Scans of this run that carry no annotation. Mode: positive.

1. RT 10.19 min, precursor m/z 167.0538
84.9597:100 88.9531:24 70.9806:14 149.0465:10 103.0054:9 135.0204:7 58.9425:7 125.0579:7 104.9487:7 90.9661:6 106.9729:6 102.9321:5 148.9997:4 105.0110:4

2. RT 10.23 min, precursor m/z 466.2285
69.0338:100 155.0688:81 173.0822:17 277.1299:14 60.0787:11 277.1506:9 370.3518:9 394.6671:8 162.0921:8 318.9754:8 175.0188:8 265.7921:8 191.0893:8 259.1203:7

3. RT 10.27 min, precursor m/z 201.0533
201.0536:100 168.9560:39 168.9737:16 99.0285:11 182.9878:11 193.0289:11 183.0603:10 187.0126:10 185.0031:8 183.1033:8 192.0983:8 136.9301:7 182.9144:7 141.9579:7

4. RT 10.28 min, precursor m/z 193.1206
193.1219:100 161.0171:28 160.9823:22 137.0597:12 128.9543:12 177.0087:8 174.9452:8 138.9484:8 102.9471:8 146.9741:8 144.0742:7 59.0700:7 88.9785:6 174.9931:5

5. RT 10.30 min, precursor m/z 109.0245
76.9973:100 68.9819:62 84.9616:61 79.0122:40 90.9758:39 67.0532:34 81.0676:19 56.9635:11 107.0840:10 56.9732:10 59.0295:5

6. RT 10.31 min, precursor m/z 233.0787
233.0778:100 216.9796:5 173.0194:4 200.9516:4 214.9973:3 201.0182:3 201.0037:3 227.0372:3 214.9183:2 175.1337:2 204.9457:2 200.9867:2 178.8667:2 203.0137:2

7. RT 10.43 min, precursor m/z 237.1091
84.9590:100 172.9371:78 150.0096:58 219.0171:54 186.9900:43 192.9393:42 112.9681:40 191.0184:39 175.9207:39 190.9433:39 174.9455:36 219.9397:36 153.0222:35 56.9626:33

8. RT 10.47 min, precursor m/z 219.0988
168.9911:100 184.1414:83 84.9578:74 202.0408:72 155.9145:52 142.0618:50 140.9844:39 183.0973:34 186.9975:29 123.9396:29 154.9034:28 187.0250:28 157.1002:28 190.9434:26

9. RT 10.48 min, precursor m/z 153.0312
88.9522:100 84.9590:31 122.9689:27 121.0064:24 93.0138:23 102.9973:21 104.9563:19 107.0818:11 90.9955:10 135.0177:10 107.0284:8 105.0072:6 93.0723:6 123.0789:6

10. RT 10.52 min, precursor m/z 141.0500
141.0504:100 109.0242:24 123.0013:9 112.9716:7 96.9615:3

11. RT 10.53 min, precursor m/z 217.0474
166.9955:100 104.9659:81 180.9657:79 180.9482:71 122.9677:67 172.9351:52 135.0181:48 72.9601:43 152.9790:39 185.0508:37 184.8826:36 144.9174:35 144.9323:33 81.9499:28

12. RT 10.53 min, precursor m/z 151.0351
103.0141:100 86.9606:61 109.0654:37 119.0091:34 101.0063:30 88.9981:23 102.9408:22 73.0011:18 72.9847:15 94.9598:14 118.9220:14 90.9979:12 151.0347:12 120.0055:10

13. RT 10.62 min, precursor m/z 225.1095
84.9606:100 179.0477:39 161.0210:35 160.9357:27 225.1093:26 137.0936:26 141.0693:25 192.9334:25 178.9981:21 131.0069:18 183.0789:18 155.1423:17 166.9871:17 188.9613:16

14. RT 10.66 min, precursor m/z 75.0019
75.0026:100 66.5974:17 52.7122:7

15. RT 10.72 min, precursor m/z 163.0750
130.9649:100 163.0741:61 116.9857:42 84.9602:33 145.0642:9 101.0976:7 131.0011:6 117.0699:6 144.9827:5 131.9614:4

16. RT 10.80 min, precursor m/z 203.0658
152.9799:100 166.9942:32 138.9655:21 84.9599:19 136.9832:19 83.0843:12 170.9895:10 125.0976:10 122.9668:9 56.0487:9 185.0226:9 71.0495:8 92.9467:8 116.9952:7

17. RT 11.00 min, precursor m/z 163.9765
163.9765:100 131.9500:65 131.9599:58 132.9588:50 113.9392:20 88.9680:16 115.9691:15 148.9318:14 133.9640:14 146.0445:10 117.9668:10 85.9449:9 147.9790:9 101.9400:9

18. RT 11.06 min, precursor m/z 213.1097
140.9146:100 183.9315:85 198.9658:62 136.9078:61 151.9221:53 180.9704:50 147.0172:50 213.1085:39 180.0567:28 123.9978:28 151.1087:21 84.9595:20 133.0017:12 207.1013:12

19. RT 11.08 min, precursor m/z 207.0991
176.9341:100 102.9466:98 90.9755:90 107.0062:69 128.9524:58 190.1405:57 140.9571:51 168.9865:48 156.9711:43 174.9653:43 73.0628:36 91.0210:35 158.9591:34 84.9593:33

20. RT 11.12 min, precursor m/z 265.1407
160.1144:100 265.1395:98 215.9402:82 88.9712:72 84.9605:69 210.9140:67 186.9078:65 201.8828:58 246.9269:54 202.9728:54 183.0384:50 119.0847:45 201.1280:44 151.0701:43

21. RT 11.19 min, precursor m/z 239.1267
239.1265:100 163.0767:32 206.9551:17 206.9160:10 209.1061:9 174.9716:6 181.1180:5 221.0053:5 207.0404:4 206.9939:4 220.9292:3 233.9217:3 185.0933:3 192.9615:3

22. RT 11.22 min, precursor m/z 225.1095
225.1085:100 111.0110:9 192.9390:7 192.9901:6 178.9484:6 179.1044:5 175.0437:5 93.0680:4 193.9445:4 193.0423:4 161.0192:3 206.9426:3 207.9248:3 178.9876:2

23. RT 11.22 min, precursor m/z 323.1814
323.1817:100 160.9899:23 137.0625:12 179.1045:11 241.8964:10 107.0477:10 207.1387:9 227.0613:8 230.8829:8 305.1674:8 57.0675:8 190.0805:8 174.9345:8 286.9629:8

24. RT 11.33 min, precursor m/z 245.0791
85.0855:100 84.9595:80 57.0681:60 245.0828:54 175.0308:47 142.0767:47 213.1630:31 226.9010:26 68.9795:25 184.9757:24 135.1157:22 187.0689:19 87.0411:17 232.9648:15

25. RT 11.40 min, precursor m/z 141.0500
141.0505:100 109.0227:59 76.9270:11 95.0920:9 79.0532:8 96.9604:7 108.9550:7 99.0776:6 95.0061:4 123.0708:3

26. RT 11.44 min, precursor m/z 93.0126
93.0124:100 75.0010:12 61.0265:11 69.9806:8 80.9902:6 60.9486:4 84.9570:3 60.9865:1 70.0120:1 75.0248:1

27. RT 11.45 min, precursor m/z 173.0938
124.9641:100 141.0016:85 71.0484:56 108.9775:52 138.9840:50 85.0627:42 95.0842:39 113.0601:39 144.9424:37 109.1003:33 80.9436:32 137.0972:30 106.9519:29 154.9973:29

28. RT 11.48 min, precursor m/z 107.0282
107.0285:100 77.0189:21 89.0187:15 97.9567:11 60.9842:10 75.0026:9 93.0116:8

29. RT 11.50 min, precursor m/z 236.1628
236.1631:100 131.9888:9 192.9384:8 204.9542:7 220.0076:6 204.9987:6 131.0150:5 189.9455:5 190.0083:5 218.9982:4 159.0640:4 165.9824:3 113.9773:2 218.9357:2

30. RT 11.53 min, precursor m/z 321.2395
321.2408:100 312.1735:11 272.9497:5 288.9468:4 289.9123:4 264.8754:4 289.0335:4 258.0275:4 289.0930:3 261.0821:3 191.1006:3 303.1070:3 257.0662:3 302.9626:2

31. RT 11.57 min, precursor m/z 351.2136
351.2145:100 276.1119:24 262.3192:23 271.9705:23 314.8668:22 205.1192:21 81.0712:20 106.0513:18 289.9614:18 149.0952:18 243.0852:18 196.0268:17 318.1508:17 254.8672:16

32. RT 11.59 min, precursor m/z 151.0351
103.0147:100 86.9583:35 109.0652:27 68.9809:23 118.9191:22 101.0062:22 119.0087:21 88.9984:20 123.0771:11 116.9649:11 56.9343:11 107.0823:10 59.0702:10 133.0225:10

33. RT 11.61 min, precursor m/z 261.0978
211.0631:100 100.9357:96 224.9118:90 187.0107:87 130.9479:81 84.9599:76 130.9620:60 243.0682:59 210.9344:57 56.9625:52 214.9366:50 217.0499:49 204.1448:45 173.1299:42

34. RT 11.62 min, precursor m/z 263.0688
198.9371:100 84.9592:71 156.8890:23 132.9552:22 219.1440:22 230.8889:21 162.9973:19 212.9442:18 154.9450:17 149.1039:16 133.0985:15 201.8637:14 218.9059:14 189.0050:14

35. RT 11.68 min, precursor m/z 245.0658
213.0024:100 211.8979:90 229.9525:77 217.9163:71 235.9151:66 228.1633:49 212.9610:47 229.0831:43 194.9337:40 230.1519:38 213.0874:35 227.0092:32 145.0251:17 226.9611:12

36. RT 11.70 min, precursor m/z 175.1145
175.1158:100 157.1048:37 142.9468:21 131.0057:11 84.9589:9 159.0596:8 159.0479:8 143.9597:8 75.0259:7 81.0681:6 125.0763:6 119.1055:6 129.0678:6 143.0518:5

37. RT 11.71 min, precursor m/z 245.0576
227.0421:100 114.9527:60 81.0702:51 209.9192:42 51.0212:34 198.9563:34 199.0435:33 84.9577:33 92.9502:32 226.8893:30 171.0319:28 198.9053:25 127.0739:20 121.0979:20

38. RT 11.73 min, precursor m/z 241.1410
241.1430:100 223.0713:17 232.0250:13 181.0440:12 219.9258:10 203.0999:9 209.1105:8 159.1092:8 224.9837:8 209.0582:8 223.1301:8 208.9488:6 209.9512:6 223.0493:5

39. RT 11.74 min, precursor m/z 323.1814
323.1831:100 290.9226:9 305.1768:9 290.9665:8 305.9478:7 304.9116:7 305.9824:6 291.1064:6 291.0404:6 308.0926:5 291.0645:5 97.0644:5 305.0989:5 165.0649:4

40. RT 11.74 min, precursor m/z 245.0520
144.9626:100 227.0394:73 198.9077:57 226.9065:55 161.0076:48 150.9601:48 167.1064:47 217.0877:44 116.9655:43 182.9341:40 214.1346:39 84.9563:32 189.1004:31 161.0280:30

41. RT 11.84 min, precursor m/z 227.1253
227.1257:100 194.9366:16 194.9709:10 209.9408:6 209.1489:6 121.0669:5 209.0185:4 181.1503:3 167.1078:3 195.0390:3 195.9896:2

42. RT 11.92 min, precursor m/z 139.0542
77.0174:100 75.0016:70 91.0351:50 90.9937:42 84.9576:41 74.9309:37 89.0163:37 107.0282:35 59.0058:18 110.9983:14 81.0692:14 60.9860:13 121.0420:9 108.9740:8

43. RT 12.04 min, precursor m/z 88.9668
57.0694:100 88.9649:65 60.9853:59 84.9594:20 86.9509:19 72.9379:14 56.9417:5

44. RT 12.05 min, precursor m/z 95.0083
95.0080:100 79.0100:13 92.0881:7 92.9924:5 62.9810:2 79.0595:1

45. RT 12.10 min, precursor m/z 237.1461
218.9386:100 176.9628:92 160.9586:81 172.9486:71 175.0526:64 190.9315:59 83.0834:59 204.9551:56 178.9851:55 172.9711:55 218.9141:49 189.1652:47 205.0412:46 167.1079:42

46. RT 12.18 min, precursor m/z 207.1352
140.9161:100 110.0543:100 86.9542:96 84.9586:90 163.0994:87 160.9497:86 159.9022:79 156.9729:75 160.9755:67 135.0674:59 175.0024:52 100.9263:52 156.9492:48 142.9605:45

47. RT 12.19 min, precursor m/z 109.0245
109.0256:100 84.9595:36 101.0094:16 79.0137:13 95.0102:11 77.0418:10 107.0101:9 92.9791:3

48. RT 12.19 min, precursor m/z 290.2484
290.2494:100 273.1703:9 255.1555:6 259.1192:4 258.9296:4 218.1447:4 259.0982:3 280.9034:3 60.0811:3 237.1471:3 259.2374:2 258.0323:2 271.9168:2 258.9697:2

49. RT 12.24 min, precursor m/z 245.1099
245.1137:100 226.9655:8 212.9742:8 221.9944:7 180.9698:7 213.0699:6 227.1424:4 213.1847:4 64.9770:3 114.9633:2 212.9343:1 213.8137:1 209.0316:1 213.0167:1

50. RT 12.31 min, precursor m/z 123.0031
123.0030:100 95.0064:28 81.0687:6 92.9884:3 113.9699:2

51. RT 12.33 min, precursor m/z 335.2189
335.2176:100 275.2704:12 123.0413:12 303.1527:11 123.0796:10 317.2004:10 302.9714:7 165.0879:7 245.0688:7 79.0508:6 317.2620:6 303.2278:6 197.9079:6 179.0994:6

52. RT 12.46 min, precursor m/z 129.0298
97.0031:100 56.9417:33 111.0791:14 76.9978:14 84.9567:13 79.0128:11 84.9936:11 72.9389:10 67.0123:8 85.0235:7 56.9867:5

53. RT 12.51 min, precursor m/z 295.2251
84.9605:100 123.0800:99 71.0839:85 237.1445:78 186.9009:74 57.0348:72 119.0259:72 104.0394:70 212.9505:65 95.0835:59 135.1167:58 169.9596:56 200.9052:54 90.9030:53

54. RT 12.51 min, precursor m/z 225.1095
84.9602:100 149.1295:61 207.1339:61 151.0299:60 172.9304:50 209.0326:49 195.1739:47 51.9386:40 105.0302:38 178.9060:38 161.0157:36 71.0109:34 159.0791:34 189.0144:31

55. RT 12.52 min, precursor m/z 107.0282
107.0282:100 77.0166:38 74.9988:13 92.9560:12 77.0001:9 92.0490:9 88.9634:7 97.9555:6 56.9391:4 74.9310:4 59.0087:4 92.0622:2 89.0169:2

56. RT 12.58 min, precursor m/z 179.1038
101.0071:100 117.0272:65 57.0333:60 147.0430:54 148.0049:51 161.0201:50 88.9822:45 59.0063:44 88.9683:44 57.0683:43 83.0831:42 116.9643:41 72.9858:37 150.0133:32

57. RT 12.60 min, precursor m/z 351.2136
351.2126:100 251.1259:14 137.0551:14 319.2220:12 137.0951:12 155.1084:11 293.1703:11 55.0529:10 263.1605:10 263.2026:9 164.0776:9 333.2007:9 248.1356:8 84.9605:7

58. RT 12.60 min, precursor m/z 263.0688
198.9395:100 95.0068:96 172.9076:94 205.1283:63 230.8909:61 244.9007:60 93.0687:58 132.9519:51 165.0751:48 133.0662:47 95.0833:40 173.0468:36 84.9611:35 106.0226:29

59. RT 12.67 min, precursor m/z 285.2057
285.2049:100 253.1216:51 267.1927:43 252.9566:15 252.9758:9 232.1710:8 267.0915:8 83.0467:7 267.1588:7 268.2003:6 157.0844:6 276.1024:6 203.1790:4 209.0555:4

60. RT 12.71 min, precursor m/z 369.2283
369.2288:100 337.0917:12 323.1528:10 359.9702:9 305.0821:8 323.2228:7 353.0242:7 337.1494:7 351.2104:6 337.0697:5 130.0562:4 325.1997:3 335.2213:3 351.1328:3

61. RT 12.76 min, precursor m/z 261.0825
187.0084:100 207.1702:86 84.9572:76 215.0748:67 156.9978:65 243.1919:62 67.0520:54 229.0825:54 217.0536:40 240.9770:39 141.1257:37 154.8883:33 187.9349:32 211.1181:32

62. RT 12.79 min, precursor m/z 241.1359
209.0589:100 152.0631:22 164.9702:22 105.0344:20 205.1604:17 71.0493:14 101.0574:13 222.8934:12 92.0560:11 68.0564:10 121.0649:10 95.0471:9 191.0058:8 84.9580:8

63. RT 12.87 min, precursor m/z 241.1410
241.1442:100 209.0847:84 71.0831:83 56.0475:82 209.0560:79 99.1004:73 195.1706:65 209.1652:60 80.0630:44 209.1163:42 166.8926:42 176.9610:26 221.0438:22 67.0604:6

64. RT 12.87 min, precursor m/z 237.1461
193.0104:100 190.9455:92 91.0531:80 237.1468:74 59.0464:61 192.9409:45 179.1009:35 167.0314:33 205.0237:31 135.1143:30 90.9756:29 128.9451:29 204.9744:29 145.0260:25

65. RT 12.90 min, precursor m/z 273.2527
273.2528:100 228.1954:35 255.1929:10 241.1293:10 229.1992:8 256.1542:5 155.1476:4 248.0632:4 241.0765:3 242.0282:3 183.9855:3 241.0279:2

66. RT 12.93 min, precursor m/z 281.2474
281.2462:100 256.0891:5 249.0049:4 69.0321:4 262.9838:4 250.1766:3 244.9657:3 229.0753:3 223.2045:3 263.2375:3 254.0764:3 163.1500:3 179.1098:2 248.9668:2

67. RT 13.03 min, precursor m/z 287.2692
287.2701:100 60.0790:46 255.1593:33 255.1063:19 169.0834:16 232.0209:16 255.9327:15 269.1004:14 237.0678:13 241.1467:12 129.0666:12 254.9373:12 113.0598:10 177.1235:9

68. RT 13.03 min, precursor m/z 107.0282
107.0276:100 77.0180:43 90.9955:24 78.9845:18 75.0006:17

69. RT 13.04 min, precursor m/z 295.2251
295.2251:100 261.0467:8 263.1643:8 95.0867:5 264.1967:4 127.0761:4 153.0908:4 230.8951:3 277.9813:3 276.9325:3 262.9782:3 259.1990:2 173.0358:2 197.1138:2

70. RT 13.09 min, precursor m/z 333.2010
333.2040:100 60.0824:4 301.1635:4 325.0390:4 300.9498:4 83.0878:4 265.0054:4 314.8962:4 268.9655:4 301.1000:4 301.0147:4 300.9100:3 67.0524:3 268.9228:3

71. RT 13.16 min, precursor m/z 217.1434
217.1421:100 185.0045:51 185.1158:42 60.0793:24 185.0226:20 201.9363:20 184.9634:16 199.1342:11 189.0026:11 207.9209:11 184.9201:9 199.1712:8 152.9769:8 189.0704:5

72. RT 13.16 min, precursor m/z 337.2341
337.2341:100 322.1536:3 305.0543:3 277.1338:3 305.1791:3 319.9359:3 305.9031:2 251.1557:2 223.1357:2 277.1774:1 182.0301:1 305.0223:1 304.9696:1 304.9108:1

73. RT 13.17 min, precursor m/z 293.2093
293.2092:100 261.0820:24 261.1136:11 209.1857:7 276.0462:7 261.9231:7 275.1592:6 261.9027:5 275.0711:5 275.0440:4 127.1126:4 211.1746:3 258.8203:3 242.9996:3

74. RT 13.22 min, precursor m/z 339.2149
339.2148:100 307.1751:14 307.0980:5 306.9919:5 321.1290:4 292.9955:3 321.1543:3 307.2318:3 306.9139:3 267.1955:3 307.0295:3 293.0392:2 330.8860:2 123.0786:2

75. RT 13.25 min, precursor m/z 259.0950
226.9896:100 171.0285:86 203.1076:83 165.9389:62 198.9376:59 130.9428:59 173.0965:57 250.9850:53 69.0686:50 183.0469:49 194.9340:45 208.0316:35 91.0522:34 194.9071:32

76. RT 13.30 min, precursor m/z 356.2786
356.2798:100 338.2919:7 339.2326:7 332.6661:6 347.0399:5 347.9614:4 325.1617:4 263.2001:3 323.9708:3 338.9996:3 321.7014:3 324.9526:3 60.0784:3 169.0850:3

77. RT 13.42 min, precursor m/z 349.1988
349.1973:100 317.1418:3 314.2440:3 102.1262:2 331.0912:2 291.1589:2 316.9526:2 221.1886:2 282.2047:1 289.1439:1 333.7505:1 316.8968:1

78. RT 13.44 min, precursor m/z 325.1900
307.1909:100 201.0957:66 175.9888:63 277.9257:63 139.0784:57 260.9160:53 292.9956:51 267.1570:49 261.9987:49 155.1037:47 213.1083:46 307.2761:43 60.0788:38 193.1085:36

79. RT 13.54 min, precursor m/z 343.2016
311.1599:100 325.2352:67 326.9641:54 297.1084:53 310.9878:45 59.0587:42 293.9987:42 213.1492:41 139.1103:39 323.2566:39 298.1782:30 292.9077:29 249.1819:29 311.0907:27

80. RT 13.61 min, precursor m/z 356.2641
311.1857:100 339.2506:45 74.0974:41 325.0255:38 339.2121:32 312.1554:30 325.1428:29 324.1691:29 339.1442:26 238.1770:25 324.9478:25 314.8871:23 292.9990:22 230.1688:21

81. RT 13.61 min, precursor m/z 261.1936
261.1943:100 242.9790:5 245.1510:4 246.0163:4 230.0144:3 236.0941:2 158.0490:2 243.0217:1 217.0313:1 185.0577:1 229.1080:1 188.9765:1

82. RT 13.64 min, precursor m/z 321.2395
321.2392:100 305.2247:3 289.1378:2 288.8845:2 303.2283:2 258.8440:2 286.1597:1 303.9871:1 193.9420:1

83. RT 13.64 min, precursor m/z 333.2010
333.2026:100 301.1263:6 299.0611:4 146.1115:4 301.9710:3 317.1250:3 174.1228:3 280.2380:3 317.1945:3 300.9433:2 315.2470:2 316.1775:2 315.1857:2 269.1046:2

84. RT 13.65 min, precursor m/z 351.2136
351.2133:100 319.1054:2 85.0629:2 319.9167:1 314.9337:1 318.9506:1 278.8451:1 214.9157:1 300.9413:1 333.1392:1 305.0498:1

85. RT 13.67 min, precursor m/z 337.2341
337.2321:100 249.1820:31 125.0198:22 257.8961:21 123.0799:19 57.0680:18 181.0726:17 305.1725:16 301.1379:16 277.1809:15 274.1846:15 305.2416:14 262.8515:13 223.1021:12

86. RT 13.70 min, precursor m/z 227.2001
227.1996:100 191.1775:12 111.0768:10 194.9357:10 165.1603:8 196.1092:7 194.9596:7 209.0561:7 199.1652:7 209.1244:6 209.1485:5 210.1813:3 167.8005:1 209.0913:1

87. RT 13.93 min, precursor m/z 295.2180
277.2160:100 277.1769:64 230.8822:26 248.9907:25 113.0951:25 262.9123:24 97.0662:21 263.0692:19 179.1428:18 85.0668:17 253.2194:15 135.1195:15 259.2002:15 160.1291:13

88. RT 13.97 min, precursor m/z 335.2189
335.2191:100 318.2002:7 319.2187:6 317.1511:3 267.0388:3 109.0679:3 300.1864:2 326.0365:2 317.0844:2 270.9115:1 294.3369:1 207.1347:1 138.1244:1 302.9550:1

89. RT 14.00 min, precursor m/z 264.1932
264.1932:100 200.9308:7 231.8896:7 219.0123:5 246.0849:4 232.0327:4 154.0593:3 232.1230:3 229.2141:2 200.0061:2 200.1221:1 233.0603:1 232.9115:1 98.1274:1

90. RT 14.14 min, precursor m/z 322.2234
305.2041:100 305.9875:81 266.9944:71 240.8876:66 301.6686:63 305.1661:62 291.0846:59 76.9521:56 291.1053:56 286.1876:53 305.2253:53 287.2322:50 292.2092:48 304.0707:46

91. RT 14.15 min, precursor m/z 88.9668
57.0691:100 88.9678:89 60.9868:44 59.0058:30 56.9419:14 86.9527:13

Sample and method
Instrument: 6545 Q-TOF LC/MS
Run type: blank
Study: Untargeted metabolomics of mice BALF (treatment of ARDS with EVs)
